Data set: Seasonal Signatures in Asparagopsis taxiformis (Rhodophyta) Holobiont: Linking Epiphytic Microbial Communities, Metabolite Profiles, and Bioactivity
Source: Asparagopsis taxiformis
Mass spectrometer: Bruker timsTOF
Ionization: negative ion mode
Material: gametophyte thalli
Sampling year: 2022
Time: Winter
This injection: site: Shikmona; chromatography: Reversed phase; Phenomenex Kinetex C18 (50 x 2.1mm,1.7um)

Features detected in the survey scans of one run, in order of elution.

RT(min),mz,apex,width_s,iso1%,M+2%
5.45,494.6587,1.9e3,10,-,-
5.45,702.5126,1.7e3,15,-,-
5.45,212.8381,1.5e3,31,-,-
5.45,255.2339,1.2e3,12,-,-
5.48,373.1031,3.9e3,9,-,-
5.48,270.8262,3.7e3,11,-,-
5.48,598.6853,3.7e3,11,-,-
5.48,375.1006,3.7e3,7,-,-
5.48,266.8300,3.6e3,9,-,-
5.48,486.6694,3.4e3,10,-,-
5.48,596.6878,2.7e3,9,-,-
5.48,600.6820,2.4e3,9,-,-
5.48,478.6786,2.3e3,20,-,-
5.48,568.5942,2.2e3,19,-,-
5.48,680.6094,2.0e3,7,-,-
5.48,465.6712,1.6e3,9,-,-
5.51,164.0720,4.4e3,9,-,-
5.51,364.7314,3.7e3,9,-,-
5.51,202.0513,3.6e3,9,-,-
5.51,528.6644,2.0e3,8,-,-
5.51,544.6758,1.4e3,20,-,-
5.54,408.6728,5.1e3,7,-,-
5.54,334.7579,4.7e3,10,-,-
5.54,332.7603,4.1e3,10,-,-
5.54,120.9096,3.0e3,123,-,-
5.54,328.7833,1.1e3,15,-,-
5.57,309.1714,5.1e3,14,-,-
5.57,542.6773,4.3e3,26,-,-
5.57,358.7165,2.2e3,7,-,-
5.57,478.7196,1.2e3,12,-,-
5.60,356.7184,4.9e3,10,-,-
5.60,452.6620,4.9e3,10,-,-
5.60,398.7516,4.8e3,16,-,-
5.60,354.7202,4.5e3,8,-,-
5.60,454.6589,4.4e3,10,-,-
5.60,584.6240,4.2e3,10,-,-
5.60,582.6262,4.1e3,10,-,-
5.60,526.6672,2.7e3,31,-,-
5.60,580.6288,2.6e3,7,-,-
5.60,666.7479,2.5e3,8,-,-
5.60,292.8459,1.9e3,63,-,-
5.60,508.6849,1.8e3,9,-,-
5.60,504.6792,1.8e3,57,-,-
5.60,536.6841,1.6e3,19,-,-
5.62,560.6022,5.5e3,26,-,-
5.62,502.6449,5.3e3,12,-,-
5.62,404.7453,5.2e3,19,-,-
5.62,440.6806,5.0e3,9,-,-
5.62,494.6548,4.5e3,7,-,-
5.62,538.6818,4.4e3,26,-,-
5.62,510.6862,3.7e3,14,-,-
5.62,590.6106,3.5e3,9,-,-
5.62,118.9117,3.1e3,134,-,-
5.62,438.6851,1.8e3,10,-,-
5.62,290.8481,1.3e3,23,-,-
5.65,514.6825,3.8e3,14,-,-
5.65,240.8330,2.2e3,13,-,-
5.65,352.8496,2.0e3,12,-,-
5.65,164.8994,1.6e3,20,-,-
5.69,618.5092,4.9e3,6,-,-
5.69,630.5088,4.3e3,9,-,-
5.69,628.5104,3.9e3,9,-,-
5.69,632.5077,3.6e3,7,-,-
5.69,544.6400,3.2e3,8,-,-
5.69,338.7533,3.1e3,11,-,-
5.69,336.7554,3.1e3,21,-,-
5.69,616.5123,2.9e3,9,-,-
5.69,620.5065,2.9e3,12,-,-
5.69,880.3562,2.5e3,16,-,-
5.69,890.3454,2.5e3,16,-,-
5.69,646.5221,2.4e3,11,-,-
5.69,698.5011,2.2e3,19,-,-
5.69,518.6732,2.1e3,28,-,-
5.69,648.5192,2.0e3,8,-,-
5.69,162.9018,1.6e3,11,-,-
5.69,226.8739,1.5e3,44,-,-
5.69,548.6326,1.4e3,8,-,-
5.72,553.6119,5.5e3,9,-,-
5.72,644.5228,2.2e3,18,-,-
5.72,400.7076,2.1e3,9,-,-
5.72,696.5025,1.7e3,16,-,-
5.72,416.9022,1.6e3,8,-,-
5.75,402.7068,5.1e3,11,-,-
5.75,404.7044,3.8e3,11,-,-
5.75,526.5783,2.8e3,7,-,-
5.75,402.8777,2.6e3,7,-,-
5.75,640.6107,1.5e3,18,-,-
5.77,720.5209,4.3e3,12,-,-
5.77,588.5988,3.7e3,11,-,-
5.77,456.6580,3.6e3,14,-,-
5.77,586.6004,3.3e3,7,-,-
5.77,406.7420,2.9e3,7,-,-
5.77,622.6038,2.8e3,18,-,-
5.77,380.7455,2.8e3,9,-,-
5.77,722.5178,2.2e3,7,-,-
5.77,442.7432,1.8e3,22,-,-
5.77,556.6072,1.7e3,13,-,-
5.77,161.1005,1.6e3,25,-,-
5.80,390.7478,5.0e3,9,-,-
5.80,388.7493,4.5e3,10,-,-
5.80,620.6048,3.4e3,21,-,-
5.80,412.6856,2.2e3,64,-,-
5.80,618.6055,2.2e3,16,-,-
5.80,382.7433,2.0e3,10,-,-
5.80,624.6010,1.9e3,9,-,-
5.80,804.4401,1.5e3,11,-,-
5.83,431.0478,5.0e3,7,-,-
5.83,622.5012,4.7e3,9,-,-
5.83,626.4963,4.6e3,9,-,-
5.83,936.3351,4.2e3,8,-,-
5.83,600.5965,3.6e3,16,-,-
5.83,606.5910,3.4e3,15,-,-
5.83,424.6739,2.7e3,9,-,-
5.83,676.5012,2.4e3,7,-,-
5.83,598.6029,2.3e3,18,-,-
5.83,340.7513,2.3e3,29,-,-
5.83,465.6704,2.2e3,14,-,-
5.83,578.6607,1.6e3,8,-,-
5.83,616.5949,1.4e3,9,-,-
5.86,566.7311,5.5e3,7,-,-
5.86,244.8283,5.2e3,19,-,-
5.86,666.4950,5.1e3,9,-,-
5.86,664.4968,4.9e3,11,-,-
5.86,564.7328,4.1e3,7,-,-
5.86,494.6414,4.0e3,7,-,-
5.86,682.5104,3.6e3,8,-,-
5.86,568.7296,3.5e3,7,-,-
5.86,684.5081,3.5e3,9,-,-
5.86,662.4982,3.4e3,10,-,-
5.86,472.6543,3.0e3,9,-,-
5.86,246.8258,3.0e3,11,-,-
5.86,668.4940,2.5e3,8,-,-
5.86,678.4974,2.4e3,7,-,-
5.86,496.6400,2.3e3,7,-,-
5.86,686.5073,2.1e3,9,-,-
5.86,680.5064,2.0e3,8,-,-
5.86,264.8193,1.6e3,7,-,-
5.86,262.8221,1.5e3,7,-,-
5.89,700.5307,5.2e3,7,-,-
5.89,704.5275,4.5e3,7,-,-
5.89,640.5269,2.7e3,13,-,-
5.89,642.5252,2.4e3,16,-,-
5.89,418.9175,2.3e3,8,-,-
5.89,698.5305,2.3e3,5,-,-
5.89,312.8234,2.1e3,49,-,-
5.89,365.2340,1.1e3,7,-,-
5.93,500.6841,4.2e3,9,-,-
5.93,560.7779,3.1e3,11,-,-
5.93,416.9201,2.8e3,9,-,-
5.93,332.8397,1.8e3,62,-,-
5.93,440.7445,1.7e3,23,-,-
5.93,520.7472,1.6e3,5,-,-
5.93,496.6880,1.4e3,28,-,-
5.93,516.6971,1.2e3,5,-,-
5.95,600.4979,4.8e3,7,-,-
5.95,598.5001,4.6e3,6,-,-
5.95,602.4960,3.5e3,6,-,-
5.95,558.7801,2.3e3,8,-,-
5.95,562.7759,2.3e3,10,-,-
5.95,362.7523,2.2e3,33,-,-
5.95,360.7543,2.0e3,29,-,-
5.95,514.6976,1.8e3,11,-,-
5.95,596.5009,1.8e3,5,-,-
5.97,222.9153,2.9e3,77,-,-
5.97,330.8114,1.5e3,5,-,-
5.97,332.8097,1.4e3,5,-,-
5.98,404.8936,1.9e3,7,-,-
5.98,406.8910,1.5e3,7,-,-
6.01,166.9175,3.9e3,10,-,-
6.01,578.7524,3.0e3,12,-,-
6.01,580.7490,2.7e3,11,-,-
6.01,366.7477,2.5e3,11,-,-
6.01,364.7495,2.3e3,14,-,-
6.01,576.7548,2.1e3,15,-,-
6.01,584.5034,2.0e3,5,-,-
6.01,286.8219,1.7e3,13,-,-
6.03,239.1291,5.4e3,8,-,-
6.03,612.5857,2.0e3,9,-,-
6.03,284.8238,2.0e3,6,-,-
6.03,632.6052,1.5e3,10,-,-
6.03,650.5820,1.2e3,11,-,-
6.05,712.5315,5.2e3,13,-,-
6.05,722.4350,5.1e3,8,-,-
6.05,565.6932,4.5e3,7,-,-
6.05,724.4332,4.5e3,8,-,-
6.05,766.4260,4.0e3,9,-,-
6.05,720.4363,3.5e3,8,-,-
6.05,726.4310,3.5e3,8,-,-
6.05,288.7384,3.4e3,10,-,-
6.05,644.5069,3.1e3,9,-,-
6.05,284.7419,3.1e3,12,-,-
6.05,563.6959,2.9e3,5,-,-
6.05,255.1607,2.9e3,11,-,-
6.05,567.6909,2.6e3,7,-,-
6.05,610.5867,2.3e3,9,-,-
6.05,634.6031,2.0e3,17,-,-
6.05,552.6801,1.8e3,8,-,-
6.05,162.9017,1.2e3,9,-,-
6.07,480.6757,4.5e3,13,-,-
6.07,484.6719,4.5e3,11,-,-
6.07,662.6538,4.4e3,8,-,-
6.07,656.6599,4.3e3,8,-,-
6.07,642.5100,4.3e3,12,-,-
6.07,171.1389,4.1e3,8,-,-
6.07,690.4956,3.6e3,11,-,-
6.07,374.7527,2.3e3,40,-,-
6.07,692.4950,2.0e3,11,-,-
6.07,710.5330,1.7e3,18,-,-
6.07,554.6774,1.6e3,10,-,-
6.07,156.9434,1.2e3,8,-,-
6.09,508.6707,5.2e3,8,-,-
6.09,416.7219,4.7e3,8,-,-
6.09,414.7245,4.6e3,7,-,-
6.09,512.6679,4.4e3,7,-,-
6.09,688.4978,4.3e3,16,-,-
6.09,418.7193,2.7e3,5,-,-
6.09,560.5881,2.7e3,19,-,-
6.09,506.6732,1.9e3,7,-,-
6.09,381.1097,1.7e3,7,-,-
6.11,638.5139,5.5e3,9,-,-
6.11,636.5162,4.3e3,9,-,-
6.11,602.5799,3.4e3,10,-,-
6.11,680.5084,3.4e3,9,-,-
6.11,700.5116,3.2e3,11,-,-
6.11,600.5807,2.7e3,14,-,-
6.11,702.5120,2.6e3,7,-,-
6.11,604.5797,1.6e3,13,-,-
6.14,620.6600,3.4e3,9,-,-
6.14,626.6535,2.9e3,17,-,-
6.14,730.4897,2.7e3,7,-,-
6.14,746.5015,1.8e3,6,-,-
6.14,618.5916,1.3e3,18,-,-
6.16,208.9285,3.6e3,7,-,-
6.16,206.9310,3.2e3,9,-,-
6.16,728.4924,2.9e3,6,-,-
6.16,280.9589,2.3e3,9,-,-
6.16,138.9406,1.7e3,22,-,-
6.19,380.7453,3.4e3,7,-,-
6.19,282.9569,3.0e3,9,-,-
6.19,560.6016,1.9e3,7,-,-
6.19,720.5074,1.6e3,21,-,-
6.19,576.7700,1.3e3,9,-,-
6.19,500.8196,1.2e3,7,-,-
6.23,254.8311,5.6e3,9,-,-
6.23,320.7415,5.6e3,8,-,-
6.23,440.7662,4.5e3,7,-,-
6.23,438.7689,4.4e3,9,-,-
6.23,410.7740,4.2e3,7,-,-
6.23,558.6077,3.8e3,10,-,-
6.23,414.7657,3.8e3,14,-,-
6.23,470.6905,3.8e3,7,-,-
6.23,478.6817,3.5e3,10,-,-
6.23,378.7472,3.2e3,7,-,-
6.23,442.7644,2.3e3,7,-,-
6.23,250.7540,1.9e3,42,-,-
6.23,758.5206,1.8e3,23,-,-
6.23,756.5227,1.6e3,17,-,-
6.23,760.5184,1.5e3,10,-,-
6.26,542.6943,3.5e3,6,-,-
6.26,416.7628,2.4e3,27,-,-
6.26,334.8388,2.0e3,59,-,-
6.26,252.7520,1.9e3,17,-,-
6.26,118.9270,1.2e3,11,-,-
6.28,292.1929,5.5e3,5,-,-
6.28,244.8282,5.5e3,14,-,-
6.28,764.4436,4.9e3,9,-,-
6.28,386.9277,3.2e3,8,-,-
6.28,277.1451,2.8e3,11,-,-
6.28,644.5568,2.6e3,6,-,-
6.28,762.4446,2.6e3,9,-,-
6.28,372.7545,2.3e3,41,-,-
6.28,634.5899,2.2e3,7,-,-
6.28,372.9123,2.2e3,5,-,-
6.28,544.7295,1.7e3,17,-,-
6.28,418.6627,1.7e3,19,-,-
6.28,120.9104,1.5e3,40,-,-
6.30,596.6073,4.7e3,53,-,-
6.30,636.5000,4.1e3,5,-,-
6.30,352.2139,3.8e3,5,-,-
6.30,649.7362,2.6e3,6,-,-
6.30,540.7340,2.6e3,16,-,-
6.30,634.5010,2.5e3,6,-,-
6.30,508.6620,2.4e3,10,-,-
6.30,542.7309,2.4e3,17,-,-
6.30,731.6605,1.8e3,5,-,-
6.32,722.4350,3.7e3,7,-,-
6.32,312.9147,2.9e3,81,-,-
6.32,726.4312,2.5e3,4,-,-
6.32,506.6614,1.9e3,11,-,-
6.32,424.6859,1.7e3,4,-,-
6.32,562.5850,1.6e3,10,-,-
6.34,724.4325,3.4e3,7,-,-
6.34,510.6864,3.0e3,40,-,-
6.34,426.6843,2.6e3,6,-,-
6.34,310.8387,2.5e3,8,-,-
6.34,720.4370,2.2e3,6,-,-
6.34,470.6746,2.0e3,34,-,-
6.34,576.7172,1.7e3,4,-,-
6.36,239.0604,3.9e3,6,-,-
6.36,512.6844,3.8e3,42,-,-
6.36,400.8687,3.1e3,78,-,-
6.36,622.5581,1.9e3,4,-,-
6.36,244.9065,1.8e3,66,-,-
6.36,620.5622,1.8e3,4,-,-
6.36,440.8611,1.7e3,37,-,-
6.36,666.5918,1.4e3,5,-,-
6.38,901.3746,4.3e3,6,-,-
6.38,903.3731,2.9e3,5,-,-
6.38,748.4308,2.2e3,10,-,-
6.38,642.5944,1.9e3,33,-,-
6.38,420.8318,1.8e3,8,-,-
6.38,418.8326,1.8e3,12,-,-
6.38,350.8343,1.4e3,10,-,-
6.40,294.9043,5.1e3,79,-,-
6.40,757.5352,3.0e3,7,-,-
6.40,782.4017,2.9e3,5,-,-
6.40,755.5369,2.3e3,6,-,-
6.40,628.5695,1.6e3,5,-,-
6.42,334.8968,5.3e3,74,-,-
6.42,662.5137,5.1e3,7,-,-
6.42,640.5967,3.0e3,38,-,-
6.42,140.9784,2.6e3,129,-,-
6.42,630.5695,1.9e3,8,-,-
6.42,636.5995,1.7e3,54,-,-
6.42,394.8512,1.4e3,41,-,-
6.42,206.9303,1.1e3,5,-,-
6.44,430.7601,3.0e3,51,-,-
6.44,276.7999,2.3e3,71,-,-
6.44,356.8995,2.1e3,12,-,-
6.44,352.9029,1.8e3,7,-,-
6.44,510.8448,1.5e3,6,-,-
6.44,162.9202,1.3e3,17,-,-
6.46,354.9015,4.9e3,11,-,-
6.46,340.8314,4.0e3,9,-,-
6.46,498.6519,3.4e3,10,-,-
6.46,516.6968,3.1e3,7,-,-
6.46,338.8334,3.0e3,6,-,-
6.46,550.6614,2.6e3,16,-,-
6.46,548.6631,2.5e3,36,-,-
6.46,342.8288,2.4e3,6,-,-
6.46,500.6484,2.4e3,10,-,-
6.46,552.6606,1.9e3,7,-,-
6.46,548.5855,1.7e3,11,-,-
6.46,800.4055,1.4e3,6,-,-
6.49,574.7391,4.7e3,10,-,-
6.49,634.5180,4.4e3,6,-,-
6.49,751.4242,4.1e3,6,-,-
6.49,583.6506,3.9e3,6,-,-
6.49,757.4191,3.4e3,6,-,-
6.49,575.6593,3.1e3,6,-,-
6.49,704.6495,2.4e3,8,-,-
6.49,282.9752,1.7e3,13,-,-
6.49,544.5880,1.6e3,11,-,-
6.49,578.7349,1.4e3,13,-,-
6.49,138.8755,1.2e3,9,-,-
6.52,602.5959,4.7e3,9,-,-
6.52,475.9575,4.6e3,17,-,-
6.52,838.3590,4.1e3,6,-,-
6.52,604.5934,4.1e3,9,-,-
6.52,588.5979,3.9e3,16,-,-
6.52,850.3489,3.7e3,6,-,-
6.52,576.7374,3.4e3,11,-,-
6.52,477.9557,2.8e3,15,-,-
6.52,473.9601,2.5e3,17,-,-
6.52,284.9737,2.2e3,12,-,-
6.52,620.6043,2.1e3,8,-,-
6.52,560.6022,2.0e3,12,-,-
6.52,546.6640,1.3e3,16,-,-
6.54,680.5090,4.8e3,13,-,-
6.54,702.4260,4.6e3,7,-,-
6.54,586.5995,3.6e3,11,-,-
6.54,600.5971,2.6e3,10,-,-
6.54,520.6725,1.8e3,19,-,-
6.54,516.6819,1.6e3,8,-,-
6.54,378.0212,1.5e3,8,-,-
6.54,330.8257,1.5e3,24,-,-
6.57,530.6950,5.4e3,5,-,-
6.57,684.5059,3.1e3,8,-,-
6.57,818.4556,2.1e3,10,-,-
6.57,584.6036,1.9e3,7,-,-
6.57,376.0235,1.5e3,9,-,-
6.57,118.9128,1.4e3,25,-,-
6.59,410.7514,4.5e3,35,-,-
6.59,476.5986,1.9e3,10,-,-
6.59,576.6142,1.8e3,12,-,-
6.61,473.0736,3.2e3,11,-,-
6.61,656.6608,1.9e3,13,-,-
6.61,578.6136,1.9e3,8,-,-
6.61,475.0711,1.4e3,8,-,-
6.61,471.0756,1.4e3,5,-,-
6.61,138.9405,1.3e3,13,-,-
6.63,432.7581,3.1e3,44,-,-
6.63,544.9673,2.7e3,5,-,-
6.65,145.0509,5.4e3,5,-,-
6.65,371.0730,2.8e3,5,-,-
6.65,467.0906,2.6e3,7,-,-
6.65,332.8236,2.6e3,41,-,-
6.65,465.0929,2.5e3,8,-,-
6.65,431.1720,2.2e3,5,-,-
6.65,562.5187,2.2e3,10,-,-
